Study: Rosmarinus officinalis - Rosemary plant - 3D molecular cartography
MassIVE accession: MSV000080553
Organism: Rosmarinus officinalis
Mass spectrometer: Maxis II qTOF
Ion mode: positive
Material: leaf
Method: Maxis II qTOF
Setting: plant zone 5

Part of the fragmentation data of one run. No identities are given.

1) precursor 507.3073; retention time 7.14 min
Masse 354.1778, Int. 36.4
Masse 355.1846, Int. 100.0
Masse 360.1892, Int. 9.1

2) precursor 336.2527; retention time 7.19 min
Masse 224.1274, Int. 18.7
Masse 336.2518, Int. 100.0

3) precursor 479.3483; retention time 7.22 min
Masse 435.3503, Int. 3.0
Masse 479.3435, Int. 100.0

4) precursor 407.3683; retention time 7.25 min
Masse 95.0864, Int. 23.3
Masse 147.1115, Int. 17.2
Masse 149.1341, Int. 22.5
Masse 177.1564, Int. 22.5
Masse 189.1623, Int. 17.9
Masse 213.1604, Int. 17.9
Masse 215.1765, Int. 19.5
Masse 216.1458, Int. 21.8
Masse 335.7326, Int. 21.0
Masse 407.3694, Int. 100.0

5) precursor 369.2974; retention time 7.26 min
Masse 175.0380, Int. 100.0
Masse 176.2130, Int. 48.4
Masse 205.1479, Int. 24.2

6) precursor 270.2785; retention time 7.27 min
Masse 158.1570, Int. 12.5
Masse 229.2301, Int. 14.3
Masse 270.2788, Int. 100.0

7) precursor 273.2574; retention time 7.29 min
Masse 111.0782, Int. 23.5
Masse 119.0829, Int. 24.2
Masse 123.1168, Int. 15.9
Masse 124.0871, Int. 29.2
Masse 163.1130, Int. 20.4
Masse 163.1486, Int. 21.6
Masse 189.1570, Int. 14.8
Masse 201.1727, Int. 17.8
Masse 231.1334, Int. 14.8
Masse 273.2541, Int. 100.0

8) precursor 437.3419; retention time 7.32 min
Masse 145.1030, Int. 19.5
Masse 149.1286, Int. 27.5
Masse 187.1476, Int. 31.8
Masse 189.1693, Int. 57.4
Masse 201.1653, Int. 21.9
Masse 213.1660, Int. 25.8
Masse 217.1981, Int. 25.8
Masse 254.2083, Int. 17.8
Masse 299.1908, Int. 23.9
Masse 437.3469, Int. 100.0

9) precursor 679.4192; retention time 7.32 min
Masse 219.1731, Int. 6.1
Masse 371.2145, Int. 3.3
Masse 671.0960, Int. 3.4
Masse 679.4199, Int. 100.0

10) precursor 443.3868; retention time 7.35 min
Masse 91.0573, Int. 32.6
Masse 97.1054, Int. 24.0
Masse 133.0986, Int. 26.4
Masse 147.1116, Int. 23.6
Masse 159.1151, Int. 40.1
Masse 191.1802, Int. 42.6
Masse 233.1901, Int. 25.6
Masse 345.3036, Int. 31.8
Masse 425.3718, Int. 100.0
Masse 443.3838, Int. 52.1

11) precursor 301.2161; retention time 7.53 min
Masse 128.0624, Int. 18.1
Masse 185.1022, Int. 16.7
Masse 191.1059, Int. 10.6
Masse 192.1819, Int. 21.8
Masse 205.1226, Int. 100.0
Masse 217.1208, Int. 55.3
Masse 218.0439, Int. 9.2
Masse 242.2532, Int. 19.8
Masse 245.1562, Int. 38.2
Masse 301.2119, Int. 15.0

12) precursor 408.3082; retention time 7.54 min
Masse 81.0192, Int. 26.7
Masse 122.0558, Int. 7.9
Masse 150.0921, Int. 13.4
Masse 164.1024, Int. 6.4
Masse 178.1188, Int. 13.9
Masse 221.1775, Int. 22.0
Masse 236.1627, Int. 40.6
Masse 250.1783, Int. 100.0
Masse 266.1712, Int. 37.5
Masse 406.2935, Int. 18.1

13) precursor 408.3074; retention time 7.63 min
Masse 94.0262, Int. 11.8
Masse 178.1149, Int. 10.6
Masse 206.1499, Int. 10.0
Masse 220.1641, Int. 27.3
Masse 221.1873, Int. 29.8
Masse 222.1817, Int. 15.2
Masse 236.1594, Int. 67.9
Masse 250.1748, Int. 100.0
Masse 266.1728, Int. 31.6
Masse 362.2978, Int. 9.8

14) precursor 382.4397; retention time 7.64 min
Masse 345.8911, Int. 100.0

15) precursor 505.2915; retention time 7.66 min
Masse 167.0438, Int. 11.2
Masse 241.1004, Int. 6.8
Masse 302.0924, Int. 4.3
Masse 308.1694, Int. 10.5
Masse 309.1921, Int. 16.4
Masse 310.1933, Int. 8.4
Masse 353.1683, Int. 6.6
Masse 355.1837, Int. 15.9
Masse 454.4915, Int. 6.4
Masse 505.2910, Int. 100.0

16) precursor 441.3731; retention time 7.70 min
Masse 105.0711, Int. 24.5
Masse 149.1305, Int. 35.2
Masse 160.1234, Int. 20.5
Masse 173.1314, Int. 26.0
Masse 191.1776, Int. 23.8
Masse 201.1604, Int. 38.8
Masse 207.1807, Int. 22.3
Masse 257.2377, Int. 22.0
Masse 325.2703, Int. 41.7
Masse 441.3758, Int. 100.0

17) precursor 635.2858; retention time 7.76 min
Masse 431.1889, Int. 12.3
Masse 460.1755, Int. 11.7
Masse 461.1941, Int. 9.4
Masse 474.1942, Int. 9.6
Masse 519.2252, Int. 11.5
Masse 519.2316, Int. 19.0
Masse 519.2502, Int. 12.6
Masse 547.2709, Int. 11.8
Masse 575.2706, Int. 20.8
Masse 635.2809, Int. 100.0

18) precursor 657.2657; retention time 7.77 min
Masse 305.1511, Int. 13.1
Masse 561.4929, Int. 2.3
Masse 657.2705, Int. 100.0

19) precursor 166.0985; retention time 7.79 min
Masse 121.0783, Int. 7.4
Masse 124.0869, Int. 85.1
Masse 125.0720, Int. 26.4
Masse 166.0951, Int. 100.0

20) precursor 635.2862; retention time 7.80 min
Masse 403.1901, Int. 8.5
Masse 445.2321, Int. 8.2
Masse 447.2181, Int. 12.3
Masse 461.1910, Int. 10.1
Masse 488.2292, Int. 7.7
Masse 501.2334, Int. 7.8
Masse 574.9604, Int. 9.0
Masse 575.2766, Int. 30.2
Masse 607.2894, Int. 13.2
Masse 635.2845, Int. 100.0

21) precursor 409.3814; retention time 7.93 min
Masse 97.0996, Int. 37.1
Masse 121.1052, Int. 79.4
Masse 135.1151, Int. 55.6
Masse 162.1345, Int. 100.0
Masse 175.1486, Int. 37.7
Masse 187.1457, Int. 44.3
Masse 191.1783, Int. 75.5
Masse 217.1935, Int. 45.0
Masse 219.2164, Int. 74.2
Masse 286.2190, Int. 46.3

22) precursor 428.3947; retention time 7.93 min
Masse 96.0914, Int. 55.6
Masse 135.1176, Int. 30.6
Masse 136.1200, Int. 32.3
Masse 149.0954, Int. 28.2
Masse 205.2022, Int. 38.7
Masse 215.1854, Int. 51.6
Masse 217.1906, Int. 36.3
Masse 246.2300, Int. 45.1
Masse 288.2877, Int. 36.3
Masse 410.3901, Int. 100.0

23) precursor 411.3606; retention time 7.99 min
Masse 161.1237, Int. 22.6
Masse 175.1462, Int. 19.6
Masse 177.1620, Int. 14.5
Masse 217.1937, Int. 18.2
Masse 229.2034, Int. 17.6
Masse 253.7930, Int. 16.6
Masse 315.2667, Int. 12.2
Masse 350.6775, Int. 11.8
Masse 393.3636, Int. 10.8
Masse 411.3604, Int. 100.0

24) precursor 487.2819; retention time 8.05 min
Masse 93.0697, Int. 4.8
Masse 307.1680, Int. 19.6
Masse 352.8660, Int. 2.1
Masse 353.1711, Int. 100.0
Masse 354.1707, Int. 7.8
Masse 371.1839, Int. 11.0
Masse 404.9047, Int. 2.3
Masse 487.2813, Int. 51.7

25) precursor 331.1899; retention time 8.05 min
Masse 197.0945, Int. 11.5
Masse 215.1070, Int. 45.4
Masse 229.1224, Int. 12.9
Masse 243.1389, Int. 19.6
Masse 267.1759, Int. 43.6
Masse 271.1322, Int. 13.8
Masse 285.1836, Int. 100.0
Masse 289.1412, Int. 15.8
Masse 313.1822, Int. 12.4
Masse 331.1866, Int. 67.2

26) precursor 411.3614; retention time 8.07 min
Masse 159.1136, Int. 18.2
Masse 189.1324, Int. 9.2
Masse 203.1740, Int. 15.2
Masse 269.2776, Int. 25.7
Masse 271.2549, Int. 13.5
Masse 304.7104, Int. 14.2
Masse 351.3179, Int. 12.9
Masse 393.3515, Int. 17.5
Masse 411.3561, Int. 100.0

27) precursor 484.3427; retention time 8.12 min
Masse 191.1063, Int. 20.6
Masse 243.1395, Int. 20.9
Masse 267.1877, Int. 18.2
Masse 285.1810, Int. 68.8
Masse 313.1785, Int. 41.9
Masse 323.3270, Int. 11.1
Masse 331.1878, Int. 100.0
Masse 331.7639, Int. 6.7

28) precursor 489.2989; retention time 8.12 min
Masse 167.0384, Int. 2.3
Masse 307.1646, Int. 20.7
Masse 353.1713, Int. 79.1
Masse 353.2285, Int. 2.2
Masse 354.1793, Int. 5.1
Masse 371.1775, Int. 4.5
Masse 371.1997, Int. 2.4
Masse 489.2956, Int. 100.0

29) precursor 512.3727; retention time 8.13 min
Masse 137.1320, Int. 51.8
Masse 138.1338, Int. 32.7
Masse 187.1094, Int. 25.1
Masse 197.1330, Int. 26.6
Masse 235.1038, Int. 30.2
Masse 285.1824, Int. 100.0
Masse 331.1927, Int. 37.7
Masse 376.2410, Int. 17.6
Masse 403.8416, Int. 25.6
Masse 512.3778, Int. 69.9

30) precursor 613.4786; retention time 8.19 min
Masse 171.1152, Int. 17.2
Masse 189.1680, Int. 18.8
Masse 233.2236, Int. 16.7
Masse 287.2424, Int. 21.3
Masse 351.2509, Int. 23.4
Masse 373.2838, Int. 28.9
Masse 393.3831, Int. 17.6
Masse 483.3922, Int. 26.8
Masse 595.4730, Int. 42.3
Masse 613.4763, Int. 100.0

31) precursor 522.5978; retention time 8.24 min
Masse 507.6595, Int. 7.6
Masse 522.5985, Int. 100.0

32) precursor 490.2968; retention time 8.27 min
Masse 307.1847, Int. 22.6
Masse 308.1717, Int. 14.7
Masse 353.1732, Int. 14.7
Masse 354.1784, Int. 100.0
Masse 354.2718, Int. 11.7
Masse 354.3466, Int. 4.7
Masse 394.2079, Int. 6.2

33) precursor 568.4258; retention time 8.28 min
Masse 119.0894, Int. 13.5
Masse 145.1050, Int. 11.6
Masse 157.1025, Int. 9.3
Masse 195.1164, Int. 10.4
Masse 197.1361, Int. 10.0
Masse 199.1508, Int. 7.4
Masse 201.1645, Int. 8.4
Masse 338.2563, Int. 24.2
Masse 476.3625, Int. 23.2
Masse 568.4236, Int. 100.0

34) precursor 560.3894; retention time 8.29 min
Masse 216.0930, Int. 16.6
Masse 236.1285, Int. 11.8
Masse 254.1418, Int. 26.0
Masse 279.7310, Int. 8.7
Masse 336.1368, Int. 5.5
Masse 421.2304, Int. 9.5
Masse 488.4352, Int. 12.6
Masse 492.2827, Int. 6.1
Masse 500.3698, Int. 7.6
Masse 560.3931, Int. 100.0

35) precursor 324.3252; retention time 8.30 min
Masse 96.8821, Int. 100.0

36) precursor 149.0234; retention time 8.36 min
Masse 121.0281, Int. 18.3
Masse 149.0269, Int. 100.0

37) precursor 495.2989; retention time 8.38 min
Masse 231.7653, Int. 15.1
Masse 271.3299, Int. 16.2
Masse 360.3436, Int. 12.6
Masse 495.2947, Int. 100.0

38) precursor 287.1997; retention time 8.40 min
Masse 145.0630, Int. 19.9
Masse 149.0597, Int. 44.9
Masse 163.0737, Int. 47.8
Masse 171.0812, Int. 29.1
Masse 191.1168, Int. 19.9
Masse 205.1219, Int. 27.2
Masse 214.1309, Int. 16.6
Masse 217.1158, Int. 28.4
Masse 245.1533, Int. 100.0
Masse 287.1961, Int. 62.7

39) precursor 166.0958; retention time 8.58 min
Masse 84.0442, Int. 3.1
Masse 85.0294, Int. 3.7
Masse 124.0865, Int. 75.1
Masse 125.0743, Int. 8.3
Masse 147.0176, Int. 2.2
Masse 148.0918, Int. 7.3
Masse 149.0834, Int. 2.7
Masse 166.0972, Int. 100.0

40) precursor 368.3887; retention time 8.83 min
Masse 236.7742, Int. 21.0
Masse 274.7171, Int. 8.4
Masse 332.6877, Int. 13.8
Masse 368.3855, Int. 100.0

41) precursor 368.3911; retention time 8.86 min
Masse 282.3123, Int. 100.0
Masse 284.2954, Int. 30.5
Masse 333.3372, Int. 51.6
Masse 334.3433, Int. 74.8
Masse 351.2289, Int. 66.3

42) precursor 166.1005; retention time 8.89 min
Masse 121.0762, Int. 2.8
Masse 124.0871, Int. 82.5
Masse 125.0848, Int. 14.4
Masse 149.0882, Int. 1.7
Masse 155.1094, Int. 2.0
Masse 166.0965, Int. 100.0

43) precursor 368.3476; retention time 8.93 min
Masse 282.3226, Int. 60.6
Masse 282.8322, Int. 4.9
Masse 296.1069, Int. 13.6
Masse 326.3417, Int. 36.7
Masse 366.3351, Int. 9.5
Masse 368.3497, Int. 100.0

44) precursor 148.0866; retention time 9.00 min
Masse 80.9494, Int. 6.8
Masse 148.0886, Int. 100.0

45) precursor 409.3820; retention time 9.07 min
Masse 107.1022, Int. 14.6
Masse 117.0740, Int. 13.3
Masse 135.1200, Int. 14.2
Masse 149.1343, Int. 12.9
Masse 173.1288, Int. 11.7
Masse 257.2312, Int. 15.4
Masse 269.2223, Int. 14.8
Masse 325.2805, Int. 17.2
Masse 327.3041, Int. 16.6
Masse 409.3839, Int. 100.0

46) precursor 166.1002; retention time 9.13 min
Masse 81.0461, Int. 3.2
Masse 84.0570, Int. 2.3
Masse 84.0789, Int. 2.6
Masse 124.0858, Int. 44.8
Masse 125.0797, Int. 13.4
Masse 148.0836, Int. 5.0
Masse 166.0988, Int. 100.0

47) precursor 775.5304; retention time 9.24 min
Masse 189.1592, Int. 17.9
Masse 257.2398, Int. 10.0
Masse 497.3100, Int. 16.8
Masse 519.3121, Int. 17.9
Masse 519.9953, Int. 4.8
Masse 532.5366, Int. 9.4
Masse 769.7156, Int. 4.6
Masse 775.5214, Int. 100.0

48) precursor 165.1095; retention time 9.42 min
Masse 83.0624, Int. 12.1
Masse 123.0929, Int. 6.1
Masse 123.9302, Int. 5.3
Masse 124.0652, Int. 6.2
Masse 124.0866, Int. 24.7
Masse 137.1102, Int. 5.2
Masse 147.0926, Int. 3.9
Masse 148.0853, Int. 1.8
Masse 162.8419, Int. 3.3
Masse 165.1122, Int. 100.0

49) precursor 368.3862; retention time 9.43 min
Masse 368.3871, Int. 100.0
Masse 368.4354, Int. 21.7

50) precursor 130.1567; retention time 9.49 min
Masse 88.0473, Int. 6.9
Masse 89.9395, Int. 5.0
Masse 130.1591, Int. 100.0

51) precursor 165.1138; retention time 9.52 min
Masse 83.0612, Int. 2.4
Masse 107.0653, Int. 11.9
Masse 115.0822, Int. 4.1
Masse 124.0895, Int. 8.2
Masse 136.0716, Int. 4.6
Masse 148.0851, Int. 45.8
Masse 165.1100, Int. 100.0

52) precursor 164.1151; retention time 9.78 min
Masse 100.9530, Int. 100.0
Masse 123.0903, Int. 63.1
Masse 148.0848, Int. 86.1

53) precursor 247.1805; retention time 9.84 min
Masse 124.0857, Int. 100.0
Masse 126.0481, Int. 2.4
Masse 148.0826, Int. 3.4
Masse 148.0996, Int. 4.9
Masse 165.1128, Int. 11.1
Masse 190.0825, Int. 2.8
Masse 206.1387, Int. 9.2
Masse 230.1344, Int. 3.2

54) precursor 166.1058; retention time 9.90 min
Masse 124.0877, Int. 100.0
Masse 124.1559, Int. 3.7
Masse 125.0812, Int. 29.3

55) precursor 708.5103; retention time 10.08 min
Masse 327.0773, Int. 16.5
Masse 383.1364, Int. 25.7
Masse 439.1986, Int. 43.5
Masse 495.2647, Int. 63.8
Masse 551.3265, Int. 32.2
Masse 607.3874, Int. 48.6
Masse 608.3877, Int. 9.0
Masse 663.4508, Int. 100.0
Masse 664.4548, Int. 29.2
Masse 708.5093, Int. 72.5

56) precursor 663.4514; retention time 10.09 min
Masse 251.0424, Int. 15.6
Masse 307.1094, Int. 9.2
Masse 327.0784, Int. 50.2
Masse 383.1398, Int. 25.1
Masse 439.2039, Int. 50.2
Masse 495.2600, Int. 100.0
Masse 496.2722, Int. 11.8
Masse 551.3350, Int. 20.4
Masse 607.3895, Int. 35.3
Masse 663.4435, Int. 73.4

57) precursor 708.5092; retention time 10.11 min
Masse 327.0750, Int. 34.5
Masse 383.1360, Int. 21.3
Masse 439.2051, Int. 23.4
Masse 495.2648, Int. 48.4
Masse 496.2636, Int. 4.2
Masse 551.3224, Int. 33.3
Masse 607.3872, Int. 24.9
Masse 663.4488, Int. 100.0
Masse 664.4500, Int. 15.4
Masse 708.5059, Int. 62.6

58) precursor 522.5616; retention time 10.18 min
Masse 142.1705, Int. 15.2
Masse 284.2863, Int. 10.8
Masse 494.5335, Int. 3.2
Masse 518.7217, Int. 7.9
Masse 522.5561, Int. 100.0

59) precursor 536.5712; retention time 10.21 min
Masse 256.2647, Int. 19.0
Masse 284.2956, Int. 31.7
Masse 287.0861, Int. 14.6
Masse 518.5630, Int. 14.6
Masse 531.3391, Int. 10.4
Masse 536.5710, Int. 100.0

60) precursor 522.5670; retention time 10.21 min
Masse 205.4862, Int. 2.4
Masse 270.2706, Int. 13.9
Masse 325.5630, Int. 3.7
Masse 522.5718, Int. 100.0
